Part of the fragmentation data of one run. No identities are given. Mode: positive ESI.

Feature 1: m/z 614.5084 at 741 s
83.0880 (1), 88.1131 (1), 100.1131 (22), 133.0904 (1), 252.9828 (3), 266.9983 (4), 281.0152 (12), 295.0261 (4), 297.0183 (1), 309.0475 (2), 309.0782 (1), 429.2342 (1), 489.0658 (1), 521.2568 (1), 549.3279 (3), 551.3051 (4), 563.3474 (14), 579.3777 (16), 579.5357 (1), 597.3876 (7), 597.4638 (4), 614.5161 (100)

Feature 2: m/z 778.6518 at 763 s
116.1444 (12), 193.0161 (4), 209.0107 (3), 221.0475 (19), 237.0426 (4), 461.2939 (7), 473.3299 (31), 489.3207 (2), 491.3406 (2), 579.5380 (3), 595.4644 (1), 713.5665 (5), 719.4668 (2), 725.6124 (11), 731.5850 (2), 743.6219 (100), 760.6493 (3), 761.6315 (9), 778.6577 (79)

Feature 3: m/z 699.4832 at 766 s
120.9627 (1), 253.2521 (1), 447.2513 (1), 579.5368 (20), 601.5154 (26), 639.1575 (1), 639.2453 (1), 699.4933 (100)

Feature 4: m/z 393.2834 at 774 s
71.0903 (6), 72.0910 (4), 100.1109 (6), 149.0236 (100), 150.0277 (88), 151.0282 (64), 167.0327 (10), 168.0309 (6), 169.0393 (11), 245.8864 (13), 250.1158 (10), 255.9054 (22), 267.0194 (14), 272.9480 (24), 280.1619 (6), 281.1668 (15), 286.8922 (6), 286.9801 (11), 287.8929 (29), 296.9185 (18), 297.9169 (34), 314.9340 (8), 315.0154 (10), 315.9269 (23), 332.9543 (46), 332.9977 (5), 333.0201 (44), 348.9960 (5)

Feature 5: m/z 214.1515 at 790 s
69.9629 (6), 71.9416 (6), 77.0407 (3), 85.0405 (2), 85.0466 (3), 112.9663 (17), 113.0363 (14), 113.9518 (52), 127.0364 (4), 127.0875 (8), 129.0046 (2), 130.9795 (3), 131.9647 (2), 154.9780 (32), 155.0835 (21), 172.9876 (100), 197.1276 (36), 214.1554 (34)

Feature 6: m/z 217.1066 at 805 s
54.9877 (12), 71.9478 (3), 91.0583 (1), 97.9943 (6), 98.9763 (100), 105.0290 (8), 115.9606 (7), 116.1491 (6), 121.9677 (1), 135.0137 (5), 156.9368 (7), 157.0198 (16), 157.9783 (5), 158.0126 (93), 158.9959 (5), 175.9581 (7), 175.9867 (20)

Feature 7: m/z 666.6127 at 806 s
135.1171 (2), 147.1159 (3), 149.1353 (1), 161.1298 (2), 175.1493 (2), 179.1799 (1), 203.1792 (1), 219.2093 (1), 233.2265 (2), 243.2111 (2), 247.2433 (1), 257.2308 (2), 259.2446 (1), 287.2723 (2), 369.3521 (100), 631.5386 (5), 666.6186 (38)

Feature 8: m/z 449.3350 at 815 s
59.0638 (47), 88.1121 (2), 366.2235 (1), 367.1532 (3), 379.9184 (4), 449.3415 (100)

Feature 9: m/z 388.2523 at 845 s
88.1128 (10), 100.1144 (12), 128.9581 (8), 129.0575 (18), 133.0882 (19), 148.0376 (6), 177.1145 (3), 286.9173 (35), 327.9363 (17), 327.9618 (17), 327.9823 (21), 328.0796 (38), 328.0942 (13), 371.2049 (4), 371.2320 (100), 371.3223 (58)

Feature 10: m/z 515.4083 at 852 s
55.0210 (2), 88.1153 (4), 115.0164 (3), 125.1075 (2), 143.0163 (25), 329.2123 (12), 329.2247 (8), 437.2163 (46), 455.2232 (99), 515.4119 (100)

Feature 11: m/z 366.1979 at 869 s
88.1134 (36), 201.0483 (13), 223.1070 (4), 261.9974 (1), 263.0182 (8), 279.0943 (100), 282.1835 (1), 296.9131 (3), 296.9263 (1), 305.9450 (2), 306.0190 (2), 306.1660 (1), 314.9268 (6), 324.1907 (4), 331.9629 (2), 348.9771 (3), 366.2010 (28)

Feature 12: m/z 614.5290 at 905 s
100.1133 (100), 133.0861 (6), 224.9454 (4), 238.9670 (8), 252.9792 (21), 267.0000 (15), 281.0161 (76), 295.0316 (28), 309.0446 (18), 549.3229 (6), 549.3510 (6), 563.3444 (92), 579.3794 (96), 597.3822 (21), 597.4019 (10), 597.4435 (6), 597.4611 (6)

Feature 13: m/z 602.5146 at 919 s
88.0773 (9), 88.1138 (43), 525.2181 (2), 537.2541 (3), 555.2766 (3), 602.5068 (100)

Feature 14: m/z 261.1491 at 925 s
98.9770 (100), 99.9785 (24), 118.9759 (10), 133.9810 (6), 140.0035 (26), 140.9653 (6), 141.0085 (21), 142.0126 (5), 142.0355 (10), 156.9731 (16), 156.9830 (6), 157.0274 (9), 158.9962 (22), 159.0336 (21), 159.9093 (7), 159.9924 (7), 160.0036 (10), 160.0385 (21), 200.9601 (6), 201.0215 (21), 201.0661 (22), 202.1039 (10), 203.0269 (5), 219.9782 (5), 220.0242 (5), 220.0640 (13), 220.0906 (5), 242.9728 (23)

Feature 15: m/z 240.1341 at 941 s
80.9471 (2), 85.0420 (18), 127.0867 (47), 157.9754 (3), 180.9783 (45), 198.0948 (1), 240.1355 (100)

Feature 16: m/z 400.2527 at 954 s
74.0991 (14), 88.0777 (12), 88.1137 (100), 100.1151 (5), 102.1266 (2), 128.9544 (4), 180.9787 (4), 199.0763 (2), 212.1137 (2), 220.9178 (6), 227.0277 (3), 256.9704 (2), 271.1588 (6), 278.9607 (2), 279.8477 (2), 279.9372 (11), 279.9611 (3), 312.0022 (2), 339.8935 (8), 339.9403 (7), 339.9697 (16), 339.9910 (2), 355.9930 (7), 358.2119 (3), 363.9620 (3), 381.9079 (8), 383.2844 (6), 400.2483 (51)

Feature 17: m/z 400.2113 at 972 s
74.0994 (25), 88.0773 (15), 88.1133 (100), 128.9534 (7), 155.9693 (5), 220.9177 (18), 227.0213 (4), 256.9614 (4), 257.9612 (2), 271.1570 (4), 279.9345 (9), 295.9832 (4), 338.9709 (7), 339.9223 (19), 339.9698 (36), 339.9941 (5), 400.2151 (21)

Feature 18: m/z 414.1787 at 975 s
88.0775 (9), 88.1133 (100), 102.1293 (4), 128.9572 (2), 180.9778 (1), 208.9513 (3), 266.0302 (8), 276.8889 (2), 301.1457 (1), 302.1493 (3), 309.9892 (2), 353.9002 (2), 353.9428 (12), 353.9654 (2), 354.0131 (5), 369.9854 (2), 378.9184 (28), 396.9323 (3), 414.1795 (13)

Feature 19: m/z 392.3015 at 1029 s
57.0727 (2), 71.0876 (3), 113.1335 (2), 114.1374 (1), 121.0278 (2), 122.0319 (1), 149.0235 (100), 150.0269 (51), 167.0338 (12), 168.0384 (6), 254.9052 (2), 262.1509 (2), 263.0191 (1), 271.9401 (8), 279.1610 (4), 280.1630 (7), 286.8949 (3), 296.9163 (6), 314.9265 (4), 331.9512 (6), 331.9962 (2), 347.9944 (1)

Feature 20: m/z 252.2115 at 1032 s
57.0737 (1), 62.9869 (1), 82.0262 (6), 88.1157 (5), 97.9947 (3), 102.1266 (8), 109.0416 (20), 126.0661 (72), 127.9548 (11), 133.9679 (9), 149.0203 (5), 150.0278 (33), 150.9393 (14), 151.0857 (18), 168.0445 (9), 168.0744 (3), 168.1145 (100), 169.0957 (15), 169.9653 (13), 191.9279 (12), 193.0960 (9), 210.1001 (5), 210.1248 (25), 210.1610 (82), 217.1103 (14), 234.1137 (7), 235.1688 (97)

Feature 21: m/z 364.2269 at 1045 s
80.9515 (10), 88.1139 (10), 98.9808 (25), 102.1283 (7), 199.9003 (20), 243.9503 (6), 244.9164 (8), 278.9657 (12), 286.9546 (12), 303.9494 (100), 304.0295 (37), 329.2411 (13)

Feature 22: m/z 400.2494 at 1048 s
74.0986 (20), 80.9484 (3), 88.0777 (14), 88.1133 (100), 98.9781 (2), 100.1155 (2), 128.9555 (5), 220.9182 (6), 271.1606 (3), 279.9317 (9), 295.9202 (2), 312.0094 (2), 339.9317 (5), 339.9750 (22), 400.2478 (67)

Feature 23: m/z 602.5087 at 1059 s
88.0769 (8), 88.1136 (38), 525.2177 (3), 537.2590 (1), 555.2675 (2), 602.5089 (100)

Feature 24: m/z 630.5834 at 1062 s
88.1124 (5), 100.1131 (32), 570.3166 (15), 630.5844 (100)

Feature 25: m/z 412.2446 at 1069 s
55.0627 (5), 74.0988 (2), 83.0869 (9), 88.1138 (5), 100.1124 (95), 128.9524 (3), 264.1410 (2), 290.9360 (2), 305.0111 (2), 325.2263 (2), 326.8536 (6), 349.8842 (3), 351.9580 (3), 367.9654 (3), 395.3880 (3), 412.2456 (100)

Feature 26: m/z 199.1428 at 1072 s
57.9365 (7), 98.9614 (20), 116.9495 (12), 157.0992 (43), 157.9729 (54), 158.0099 (2), 199.1444 (100)

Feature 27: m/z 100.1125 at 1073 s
53.0417 (4), 55.0576 (100), 83.0875 (75), 100.1143 (75)

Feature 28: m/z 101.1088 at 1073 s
54.0457 (1), 55.0577 (11), 56.0609 (21), 59.0636 (24), 60.0497 (1), 83.0842 (1), 84.0909 (24), 101.1089 (100)

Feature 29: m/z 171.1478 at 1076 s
70.0674 (12), 72.0444 (5), 83.0623 (4), 84.0838 (5), 89.0662 (2), 89.0698 (6), 129.1048 (15), 129.1361 (1), 171.1506 (100)

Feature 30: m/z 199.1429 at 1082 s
54.9902 (3), 98.9630 (22), 98.9755 (56), 100.1143 (15), 113.9850 (19), 116.9437 (35), 126.9688 (21), 138.9627 (9), 157.9753 (100), 158.0139 (8), 199.1440 (88)

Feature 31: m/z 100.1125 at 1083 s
53.0419 (4), 55.0577 (100), 83.0873 (73), 100.1144 (70)

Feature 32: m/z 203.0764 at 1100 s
82.9985 (100), 101.0086 (80), 101.9486 (18), 101.9956 (12), 119.0149 (3), 128.9502 (21), 142.9481 (11), 143.0153 (23), 143.0291 (22), 143.0548 (70)

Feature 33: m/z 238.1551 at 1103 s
56.9675 (4), 59.0668 (14), 69.0687 (4), 84.0817 (30), 88.0771 (2), 88.1113 (2), 88.1169 (7), 98.9752 (23), 127.0840 (6), 136.9238 (27), 137.0270 (9), 152.9338 (6), 154.0967 (6), 155.9806 (6), 177.9491 (14), 179.0837 (7), 196.0668 (7), 196.1054 (25), 196.1498 (28), 196.9188 (50), 220.1308 (8), 221.0480 (4), 221.1057 (8), 221.1446 (11), 221.1572 (23), 238.1539 (100)

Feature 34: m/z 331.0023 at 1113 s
91.0544 (19), 98.9859 (82), 149.0296 (17), 150.0285 (4), 174.9928 (18), 176.9890 (49), 224.8338 (10), 252.9992 (33), 254.9999 (28), 262.9860 (6), 286.8599 (18), 312.9286 (68), 314.1500 (46), 331.0035 (100)

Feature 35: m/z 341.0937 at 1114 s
77.0416 (3), 91.0522 (6), 130.9333 (4), 152.0588 (8), 154.9362 (11), 158.9004 (6), 187.0291 (3), 194.9242 (3), 210.8688 (2), 214.9549 (13), 218.9263 (11), 220.9084 (7), 229.0437 (3), 236.9270 (12), 236.9370 (8), 265.0681 (11), 280.9184 (7), 280.9707 (30), 281.0438 (4), 296.8735 (12), 296.9582 (21), 341.0948 (100)

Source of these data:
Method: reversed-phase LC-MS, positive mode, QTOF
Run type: pooled QC
Study: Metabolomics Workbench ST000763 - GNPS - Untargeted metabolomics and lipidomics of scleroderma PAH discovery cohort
